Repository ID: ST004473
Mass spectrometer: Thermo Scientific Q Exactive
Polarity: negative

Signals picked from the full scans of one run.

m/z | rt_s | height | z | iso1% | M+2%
94.951 | 897 | 1.1e5 | - | - | -
208.935 | 897 | 7.1e4 | - | - | -
174.955 | 901 | 8.1e4 | - | - | -
313.171 | 902 | 2.5e5 | 1 | 6 | -
156.998 | 902 | 1.0e5 | - | - | -
144.975 | 902 | 7.5e4 | - | - | -
94.951 | 905 | 1.0e5 | - | - | -
130.135 | 905 | 3.9e4 | - | - | -
196.994 | 905 | 2.2e5 | - | - | -
100.986 | 905 | 1.1e5 | - | - | -
155.947 | 905 | 8.3e4 | - | - | -
258.921 | 905 | 3.8e4 | - | - | -
121.014 | 906 | 6.1e4 | - | - | -
96.985 | 907 | 6.2e4 | - | - | -
198.954 | 907 | 7.4e4 | - | - | -
76.970 | 908 | 4.6e5 | - | - | -
194.940 | 908 | 4.3e4 | - | - | -
121.014 | 909 | 5.6e4 | - | - | -
134.973 | 910 | 6.3e4 | - | - | -
254.961 | 912 | 5.1e4 | - | - | -
156.998 | 912 | 8.8e4 | - | - | -
116.035 | 912 | 4.3e4 | - | - | -
99.009 | 912 | 3.9e4 | - | - | -
95.010 | 914 | 1.0e5 | - | - | -
141.071 | 914 | 8.6e4 | - | - | -
121.014 | 915 | 6.2e4 | - | - | -
176.984 | 916 | 1.3e5 | - | - | -
94.951 | 917 | 1.0e5 | - | - | -
114.936 | 922 | 6.6e4 | - | - | -
116.035 | 924 | 4.2e4 | - | - | -
121.014 | 924 | 6.4e4 | - | - | -
116.035 | 926 | 4.0e4 | - | - | -
156.998 | 928 | 8.8e4 | - | - | -
101.981 | 929 | 9.7e4 | - | - | -
121.014 | 929 | 5.7e4 | - | - | -
140.964 | 931 | 7.5e4 | - | - | -
145.971 | 933 | 5.4e4 | - | - | -
181.009 | 934 | 3.4e5 | - | - | -
162.960 | 935 | 1.9e5 | - | - | -
204.971 | 936 | 2.2e5 | - | - | -
143.991 | 938 | 1.6e5 | - | - | -
286.974 | 938 | 5.5e4 | - | - | -
99.009 | 938 | 3.9e4 | - | - | -
228.932 | 940 | 1.2e5 | - | - | -
140.963 | 940 | 9.8e4 | - | - | -
94.951 | 940 | 9.3e4 | - | - | -
270.943 | 940 | 8.3e4 | - | - | -
188.939 | 941 | 9.7e4 | - | - | -
141.070 | 943 | 9.8e4 | - | - | -
136.892 | 943 | 2.7e5 | - | - | -
135.895 | 943 | 8.9e4 | - | - | -
140.964 | 943 | 8.2e4 | - | - | -
116.972 | 943 | 8.0e4 | - | - | -
208.935 | 943 | 6.3e4 | - | - | -
119.947 | 943 | 5.9e4 | - | - | -
121.014 | 943 | 4.5e4 | - | - | -
246.981 | 944 | 1.3e5 | - | - | -
130.040 | 944 | 3.9e4 | - | - | -
121.014 | 945 | 4.9e4 | - | - | -
223.020 | 946 | 1.3e5 | - | - | -
141.071 | 949 | 6.7e4 | - | - | -
121.014 | 951 | 4.4e4 | - | - | -
116.035 | 952 | 4.9e4 | - | - | -
282.958 | 954 | 9.4e4 | - | - | -
123.989 | 954 | 4.9e4 | - | - | -
130.134 | 954 | 4.4e4 | - | - | -
94.951 | 956 | 7.7e4 | - | - | -
116.035 | 956 | 5.9e4 | - | - | -
313.931 | 958 | 1.2e5 | - | - | -
260.976 | 958 | 1.0e5 | - | - | -
278.932 | 958 | 4.9e4 | - | - | -
96.976 | 958 | 1.1e5 | - | - | -
141.071 | 958 | 7.8e4 | - | - | -
237.950 | 958 | 6.7e4 | - | - | -
96.939 | 959 | 1.1e5 | - | - | -
200.955 | 959 | 5.5e4 | - | - | -
260.892 | 959 | 4.7e4 | - | - | -
121.014 | 959 | 4.5e4 | - | - | -
99.009 | 959 | 4.4e4 | - | - | -
96.960 | 960 | 3.8e5 | - | - | -
97.000 | 961 | 1.3e5 | - | - | -
181.947 | 961 | 8.0e4 | - | - | -
78.981 | 961 | 4.4e4 | - | - | -
116.035 | 961 | 5.7e4 | - | - | -
140.964 | 963 | 7.5e4 | - | - | -
98.972 | 963 | 8.4e4 | - | - | -
96.960 | 964 | 4.5e5 | - | - | -
161.913 | 964 | 8.1e4 | - | - | -
238.910 | 964 | 4.8e4 | - | - | -
133.014 | 965 | 9.8e4 | - | - | -
298.932 | 966 | 7.2e4 | - | - | -
222.135 | 966 | 3.9e5 | 1 | 10 | -
191.020 | 966 | 3.6e5 | 1 | 7 | -
94.951 | 966 | 7.0e4 | - | - | -
140.963 | 966 | 6.5e4 | - | - | -
121.014 | 966 | 4.1e4 | - | - | -
97.000 | 968 | 2.1e5 | - | - | -
96.939 | 968 | 1.9e5 | - | - | -
78.936 | 968 | 6.5e4 | - | - | -
78.981 | 969 | 7.0e4 | - | - | -
